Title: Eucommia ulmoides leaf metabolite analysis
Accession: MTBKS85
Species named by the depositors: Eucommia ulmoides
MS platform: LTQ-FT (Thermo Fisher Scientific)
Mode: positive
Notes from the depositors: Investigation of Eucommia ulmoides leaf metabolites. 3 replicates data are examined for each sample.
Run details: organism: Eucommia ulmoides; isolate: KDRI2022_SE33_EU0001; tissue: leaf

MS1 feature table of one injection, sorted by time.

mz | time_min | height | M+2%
390.140 | 15.53 | 3.1e4 | -
377.042 | 15.53 | 2.4e4 | -
289.126 | 15.53 | 2.3e4 | -
349.093 | 15.53 | 1.5e4 | -
611.288 | 15.53 | 1.4e4 | -
1118.724 | 15.53 | 1.4e4 | -
810.875 | 15.53 | 1.3e4 | -
284.171 | 15.53 | 1.3e4 | -
395.095 | 15.56 | 3.6e4 | -
373.113 | 15.64 | 1.3e4 | -
559.164 | 15.67 | 5.4e4 | -
235.181 | 15.67 | 5.3e4 | -
399.115 | 15.67 | 3.0e4 | -
501.158 | 15.67 | 2.0e4 | -
810.373 | 15.67 | 1.7e4 | -
496.203 | 15.67 | 1.5e4 | -
347.131 | 15.67 | 1.4e4 | -
554.208 | 15.69 | 5.8e4 | -
394.167 | 15.76 | 1.5e4 | -
775.264 | 15.79 | 3.7e4 | -
399.122 | 15.79 | 1.8e4 | -
394.160 | 15.81 | 1.9e4 | -
369.116 | 15.81 | 1.3e4 | -
811.419 | 15.89 | 3.1e4 | -
395.095 | 15.89 | 2.8e4 | -
531.169 | 15.89 | 2.8e4 | -
355.103 | 15.89 | 2.2e4 | -
771.233 | 15.89 | 1.9e4 | -
867.215 | 15.89 | 1.8e4 | -
347.131 | 15.89 | 1.7e4 | -
811.920 | 15.89 | 1.4e4 | -
309.998 | 15.91 | 3.6e4 | -
379.039 | 15.91 | 1.7e4 | -
811.300 | 15.94 | 5.3e4 | -
235.181 | 15.94 | 5.0e4 | -
701.238 | 15.94 | 3.5e4 | -
811.283 | 15.94 | 1.3e4 | -
679.225 | 15.98 | 2.2e4 | -
675.195 | 15.98 | 1.7e4 | -
775.762 | 16.01 | 3.0e4 | -
945.290 | 16.01 | 2.9e4 | -
643.149 | 16.01 | 2.0e4 | -
359.740 | 16.04 | 3.7e4 | -
325.098 | 16.04 | 2.6e4 | -
201.746 | 16.07 | 5.6e4 | -
1095.412 | 16.11 | 5.0e4 | -
1246.468 | 16.11 | 3.2e4 | -
304.110 | 16.14 | 2.8e4 | -
308.001 | 16.17 | 3.8e4 | -
539.622 | 16.21 | 4.5e4 | -
201.742 | 16.24 | 7.5e4 | -
1410.868 | 16.24 | 7.3e4 | -
1069.391 | 16.24 | 6.8e4 | -
918.335 | 16.24 | 5.8e4 | -
304.110 | 16.24 | 5.7e4 | -
606.258 | 16.24 | 5.2e4 | -
1008.023 | 16.24 | 4.6e4 | -
453.679 | 16.24 | 4.3e4 | -
1108.670 | 16.24 | 4.2e4 | -
551.319 | 16.24 | 4.0e4 | -
605.162 | 16.24 | 3.9e4 | -
609.272 | 16.24 | 3.2e4 | -
269.802 | 16.24 | 2.8e4 | -
313.607 | 16.24 | 2.5e4 | -
604.897 | 16.24 | 2.4e4 | -
643.168 | 16.24 | 1.7e4 | -
202.073 | 16.24 | 1.3e4 | -
1209.356 | 16.27 | 6.5e4 | -
1436.790 | 16.27 | 5.8e4 | -
627.202 | 16.27 | 5.4e4 | -
359.745 | 16.27 | 5.3e4 | -
604.727 | 16.27 | 5.3e4 | -
453.657 | 16.27 | 5.3e4 | -
1109.390 | 16.27 | 5.2e4 | -
529.201 | 16.27 | 4.8e4 | -
657.273 | 16.27 | 4.5e4 | -
453.922 | 16.27 | 4.0e4 | -
529.179 | 16.27 | 2.7e4 | -
756.273 | 16.27 | 2.6e4 | -
1220.449 | 16.27 | 2.6e4 | -
604.703 | 16.27 | 1.9e4 | -
604.954 | 16.27 | 1.7e4 | -
201.744 | 16.30 | 6.7e4 | -
201.738 | 16.30 | 6.7e4 | -
303.127 | 16.30 | 6.3e4 | 55
1058.370 | 16.30 | 5.5e4 | -
201.743 | 16.30 | 5.5e4 | -
1209.749 | 16.30 | 4.6e4 | -
1284.987 | 16.30 | 4.2e4 | -
1210.085 | 16.30 | 4.2e4 | -
627.227 | 16.30 | 2.9e4 | -
1015.711 | 16.30 | 2.9e4 | -
359.764 | 16.30 | 2.8e4 | -
929.328 | 16.30 | 2.8e4 | -
554.545 | 16.30 | 2.6e4 | -
529.431 | 16.30 | 2.5e4 | -
453.908 | 16.30 | 2.4e4 | -
302.625 | 16.30 | 2.3e4 | -
907.679 | 16.30 | 2.2e4 | -
453.646 | 16.30 | 1.6e4 | -
539.588 | 16.34 | 4.6e4 | -
539.571 | 16.34 | 3.7e4 | -
201.745 | 16.37 | 4.8e4 | -
605.278 | 16.37 | 3.6e4 | -
1077.374 | 16.40 | 7.7e4 | -
911.395 | 16.40 | 5.7e4 | -
775.261 | 16.40 | 5.5e4 | -
1220.951 | 16.40 | 4.3e4 | -
604.979 | 16.40 | 3.5e4 | -
1059.826 | 16.40 | 2.8e4 | -
926.318 | 16.43 | 5.4e4 | -
624.205 | 16.43 | 5.2e4 | -
627.186 | 16.43 | 4.7e4 | -
380.033 | 16.43 | 3.8e4 | -
309.998 | 16.43 | 3.2e4 | -
1169.327 | 16.47 | 3.6e4 | -
995.373 | 16.47 | 3.2e4 | -
1083.401 | 16.47 | 3.1e4 | -
945.292 | 16.47 | 3.1e4 | -
325.093 | 16.47 | 2.8e4 | -
839.295 | 16.47 | 2.2e4 | -
651.261 | 16.47 | 2.1e4 | -
322.092 | 16.47 | 1.6e4 | -
781.248 | 16.50 | 6.0e4 | -
875.332 | 16.50 | 1.6e4 | -
803.271 | 16.53 | 1.9e4 | -
710.262 | 16.53 | 1.7e4 | -
649.195 | 16.53 | 1.3e4 | -
627.261 | 16.56 | 5.4e4 | -
496.203 | 16.56 | 1.9e4 | -
675.225 | 16.56 | 1.9e4 | -
479.151 | 16.56 | 1.5e4 | -
235.180 | 16.60 | 5.4e4 | -
308.001 | 16.60 | 3.8e4 | -
737.262 | 16.60 | 1.9e4 | -
364.160 | 16.60 | 1.4e4 | -
325.102 | 16.63 | 4.1e4 | -
457.132 | 16.63 | 1.9e4 | -
380.032 | 16.65 | 3.1e4 | -
235.181 | 16.68 | 5.6e4 | -
347.131 | 16.68 | 2.7e4 | -
342.176 | 16.73 | 1.8e4 | -
347.131 | 16.75 | 3.1e4 | -
372.187 | 16.75 | 1.7e4 | -
377.142 | 16.78 | 1.7e4 | -
810.918 | 16.81 | 7.2e4 | -
559.164 | 16.81 | 4.0e4 | -
537.182 | 16.81 | 1.7e4 | -
810.874 | 16.81 | 1.5e4 | -
867.198 | 16.84 | 4.8e4 | 13
867.165 | 16.84 | 3.6e4 | 15
889.197 | 16.84 | 3.6e4 | 21
380.032 | 16.84 | 3.4e4 | 12
309.999 | 16.90 | 2.9e4 | -
515.174 | 16.99 | 7.8e4 | -
510.218 | 16.99 | 4.8e4 | -
308.001 | 16.99 | 3.5e4 | -
309.998 | 16.99 | 3.2e4 | -
446.223 | 16.99 | 1.4e4 | -
319.136 | 17.02 | 3.9e4 | -
505.175 | 17.02 | 2.4e4 | -
357.153 | 17.08 | 5.2e4 | -
380.032 | 17.08 | 3.7e4 | -
457.132 | 17.08 | 2.2e4 | -
611.288 | 17.08 | 1.6e4 | -
452.178 | 17.08 | 1.6e4 | -
487.142 | 17.08 | 1.4e4 | -
309.998 | 17.11 | 3.6e4 | 33
357.152 | 17.14 | 6.5e4 | -
335.162 | 17.14 | 1.8e4 | -
357.143 | 17.14 | 1.4e4 | -
691.316 | 17.14 | 1.4e4 | -
432.161 | 17.17 | 2.4e4 | -
554.208 | 17.17 | 1.9e4 | -
382.171 | 17.17 | 1.4e4 | -
451.174 | 17.19 | 2.5e4 | -
451.165 | 17.22 | 2.2e4 | -
446.224 | 17.24 | 5.4e4 | -
504.172 | 17.27 | 7.7e4 | -
526.154 | 17.27 | 3.3e4 | -
380.032 | 17.27 | 3.1e4 | -
498.176 | 17.27 | 2.0e4 | -
451.186 | 17.27 | 1.6e4 | -
383.131 | 17.35 | 5.7e4 | -
487.143 | 17.35 | 2.7e4 | -
482.187 | 17.35 | 1.9e4 | -
303.120 | 17.35 | 1.7e4 | -
379.039 | 17.38 | 1.6e4 | -
271.188 | 17.40 | 1.3e4 | -
235.181 | 17.43 | 6.2e4 | -
432.162 | 17.43 | 4.5e4 | -
373.140 | 17.43 | 3.7e4 | -
577.177 | 17.43 | 2.1e4 | -
774.267 | 17.43 | 2.0e4 | -
779.223 | 17.43 | 1.8e4 | -
1124.683 | 17.45 | 3.8e4 | -
309.998 | 17.48 | 3.4e4 | 42
810.400 | 17.48 | 2.2e4 | 12
379.039 | 17.50 | 1.3e4 | -
361.150 | 17.55 | 2.1e4 | -
743.274 | 17.55 | 1.7e4 | -
383.121 | 17.55 | 1.6e4 | -
495.151 | 17.58 | 1.5e4 | -
378.166 | 17.58 | 1.5e4 | -
717.294 | 17.61 | 5.6e4 | -
691.316 | 17.61 | 4.8e4 | -
695.313 | 17.61 | 3.1e4 | -
335.167 | 17.61 | 1.7e4 | -
317.159 | 17.61 | 1.3e4 | -
669.333 | 17.64 | 4.8e4 | -
335.162 | 17.64 | 3.0e4 | -
357.149 | 17.64 | 2.2e4 | -
383.131 | 17.67 | 7.2e4 | -
357.143 | 17.67 | 3.3e4 | -
591.325 | 17.67 | 1.5e4 | -
617.127 | 17.71 | 2.2e4 | -
810.902 | 17.71 | 2.1e4 | -
595.121 | 17.71 | 1.7e4 | -
1123.679 | 17.76 | 5.7e4 | -
309.998 | 17.76 | 3.7e4 | -
746.236 | 17.76 | 2.2e4 | -
810.373 | 17.76 | 1.8e4 | -
364.160 | 17.76 | 1.5e4 | -
391.121 | 17.76 | 1.4e4 | -
747.239 | 17.79 | 2.0e4 | -
1118.724 | 17.79 | 1.6e4 | -
248.068 | 17.79 | 1.5e4 | -
1125.686 | 17.79 | 1.4e4 | -
235.181 | 17.83 | 7.5e4 | -
394.102 | 17.83 | 5.7e4 | -
308.001 | 17.83 | 5.5e4 | -
373.140 | 17.83 | 5.4e4 | 33
768.185 | 17.83 | 3.2e4 | -
357.118 | 17.83 | 2.5e4 | -
385.606 | 17.83 | 2.0e4 | -
793.216 | 17.83 | 1.9e4 | -
1145.357 | 17.83 | 1.9e4 | -
955.224 | 17.83 | 1.7e4 | -
317.160 | 17.83 | 1.6e4 | -
213.075 | 17.87 | 5.1e4 | -
325.092 | 17.87 | 2.3e4 | -
393.154 | 17.87 | 1.6e4 | -
236.092 | 17.87 | 1.5e4 | -
368.098 | 17.87 | 1.5e4 | -
213.072 | 17.96 | 2.3e4 | -
250.076 | 17.96 | 1.5e4 | -
750.290 | 18.00 | 7.0e4 | 15
249.752 | 18.00 | 5.3e4 | -
375.133 | 18.00 | 5.1e4 | -
380.033 | 18.00 | 4.7e4 | -
357.118 | 18.00 | 4.4e4 | -
750.166 | 18.00 | 2.7e4 | -
750.154 | 18.00 | 2.4e4 | -
750.143 | 18.00 | 2.1e4 | -
311.995 | 18.00 | 1.7e4 | -
631.285 | 18.00 | 1.4e4 | -
750.329 | 18.00 | 1.3e4 | -
1498.500 | 18.04 | 1.4e4 | -
749.146 | 18.04 | 1.4e4 | -
911.307 | 18.04 | 1.3e4 | -
213.076 | 18.09 | 6.5e4 | -
374.609 | 18.09 | 5.8e4 | -
587.198 | 18.09 | 3.5e4 | -
213.073 | 18.09 | 2.9e4 | -
559.164 | 18.09 | 1.9e4 | -
254.103 | 18.09 | 1.9e4 | -
249.748 | 18.13 | 7.5e4 | -
397.117 | 18.13 | 5.4e4 | -
375.110 | 18.13 | 4.9e4 | -
250.089 | 18.13 | 3.2e4 | -
249.743 | 18.13 | 2.1e4 | -
236.092 | 18.13 | 2.0e4 | -
1497.994 | 18.13 | 1.9e4 | -
554.208 | 18.13 | 1.8e4 | -
750.298 | 18.13 | 1.6e4 | -
569.187 | 18.13 | 1.4e4 | -
1140.400 | 18.22 | 2.2e4 | -
397.106 | 18.26 | 7.5e4 | -
955.285 | 18.26 | 6.3e4 | -
771.218 | 18.26 | 5.7e4 | -
394.102 | 18.26 | 4.5e4 | -
373.140 | 18.26 | 3.8e4 | -
768.712 | 18.26 | 2.3e4 | -
766.264 | 18.26 | 2.0e4 | -
766.238 | 18.26 | 1.8e4 | -
768.687 | 18.26 | 1.6e4 | -
1177.292 | 18.26 | 1.3e4 | -
235.181 | 18.30 | 7.1e4 | -
314.181 | 18.30 | 4.6e4 | -
335.170 | 18.30 | 2.5e4 | -
248.068 | 18.30 | 2.2e4 | -
793.215 | 18.30 | 1.7e4 | -
581.140 | 18.30 | 1.4e4 | -
308.001 | 18.34 | 4.6e4 | 9
1125.314 | 18.34 | 3.7e4 | -
357.152 | 18.34 | 2.4e4 | -
729.210 | 18.34 | 2.3e4 | -
352.197 | 18.34 | 2.2e4 | -
455.116 | 18.34 | 2.2e4 | -
1120.359 | 18.34 | 2.2e4 | -
807.257 | 18.34 | 2.1e4 | -
399.126 | 18.34 | 2.1e4 | -
746.200 | 18.34 | 2.1e4 | -
711.198 | 18.34 | 1.8e4 | -
1161.321 | 18.34 | 1.7e4 | -
787.198 | 18.34 | 1.6e4 | -
612.213 | 18.37 | 2.5e4 | -
773.250 | 18.37 | 1.7e4 | -
271.188 | 18.37 | 1.7e4 | -
743.238 | 18.37 | 1.5e4 | -
671.277 | 18.37 | 1.4e4 | -
611.288 | 18.37 | 1.4e4 | -
553.310 | 18.39 | 5.3e4 | -
709.223 | 18.39 | 2.7e4 | -
612.215 | 18.39 | 2.3e4 | -
314.174 | 18.42 | 2.5e4 | -
615.284 | 18.42 | 1.8e4 | -
314.178 | 18.42 | 1.8e4 | -
319.134 | 18.44 | 6.9e4 | -
235.181 | 18.44 | 5.8e4 | -
450.161 | 18.46 | 4.1e4 | -
394.171 | 18.46 | 3.2e4 | -
399.126 | 18.46 | 2.7e4 | -
455.116 | 18.51 | 4.6e4 | -
746.222 | 18.51 | 2.1e4 | -
751.177 | 18.51 | 1.9e4 | -
751.207 | 18.54 | 2.6e4 | -
751.155 | 18.54 | 1.4e4 | -
380.032 | 18.61 | 3.7e4 | -
235.177 | 18.61 | 3.3e4 | -
746.252 | 18.61 | 2.6e4 | -
317.069 | 18.64 | 1.8e4 | -
271.188 | 18.72 | 1.5e4 | -
308.001 | 18.75 | 5.3e4 | 9
1124.683 | 18.75 | 4.0e4 | -
589.177 | 18.75 | 2.6e4 | -
810.400 | 18.75 | 2.5e4 | -
624.214 | 18.75 | 2.2e4 | -
810.373 | 18.75 | 2.2e4 | -
629.169 | 18.75 | 1.9e4 | -
379.039 | 18.75 | 1.8e4 | -
545.209 | 18.75 | 1.4e4 | -
620.256 | 18.85 | 7.4e4 | 7
577.177 | 18.85 | 6.2e4 | -
345.130 | 18.85 | 3.8e4 | -
779.208 | 18.85 | 2.3e4 | -
774.253 | 18.85 | 2.3e4 | -
774.227 | 18.85 | 2.3e4 | -
373.140 | 18.85 | 2.3e4 | -
625.184 | 18.85 | 1.9e4 | -
779.182 | 18.85 | 1.8e4 | -
559.166 | 18.85 | 1.7e4 | -
739.231 | 18.85 | 1.7e4 | -
625.201 | 18.85 | 1.7e4 | -
549.161 | 18.85 | 1.6e4 | -
418.611 | 18.85 | 1.5e4 | -
377.144 | 18.85 | 1.4e4 | -
394.171 | 18.88 | 5.2e4 | -
609.256 | 18.88 | 3.8e4 | -
380.032 | 18.88 | 3.7e4 | 14
757.241 | 18.88 | 1.8e4 | -
609.294 | 18.88 | 1.4e4 | -
271.188 | 18.99 | 1.4e4 | -
235.181 | 19.01 | 7.5e4 | -
235.178 | 19.01 | 3.7e4 | -
617.169 | 19.01 | 2.4e4 | -
395.174 | 19.01 | 1.4e4 | -
765.246 | 19.03 | 4.7e4 | -
411.079 | 19.03 | 3.3e4 | -
399.115 | 19.03 | 3.0e4 | -
406.123 | 19.03 | 2.5e4 | -
402.100 | 19.03 | 2.0e4 | -
590.169 | 19.03 | 1.6e4 | -
610.260 | 19.03 | 1.6e4 | -
787.187 | 19.03 | 1.4e4 | -
815.157 | 19.03 | 1.4e4 | -
311.995 | 19.03 | 1.3e4 | -
394.167 | 19.03 | 1.3e4 | -
787.228 | 19.06 | 6.8e4 | -
753.282 | 19.06 | 5.7e4 | -
782.273 | 19.06 | 5.4e4 | -
377.145 | 19.06 | 4.5e4 | -
308.001 | 19.06 | 4.4e4 | 76
770.309 | 19.06 | 3.6e4 | -
612.214 | 19.06 | 3.2e4 | -
451.179 | 19.06 | 2.9e4 | -
794.237 | 19.06 | 2.9e4 | -
799.192 | 19.06 | 2.8e4 | -
377.042 | 19.06 | 2.5e4 | -
379.039 | 19.06 | 2.0e4 | -
394.160 | 19.06 | 1.9e4 | -
373.140 | 19.06 | 1.8e4 | -
487.179 | 19.06 | 1.4e4 | -
803.193 | 19.06 | 1.4e4 | -
683.219 | 19.06 | 1.4e4 | -
249.076 | 19.06 | 1.3e4 | -
461.097 | 19.08 | 1.6e4 | -
235.181 | 19.13 | 6.2e4 | -
554.154 | 19.16 | 7.0e4 | -
926.305 | 19.16 | 2.0e4 | -
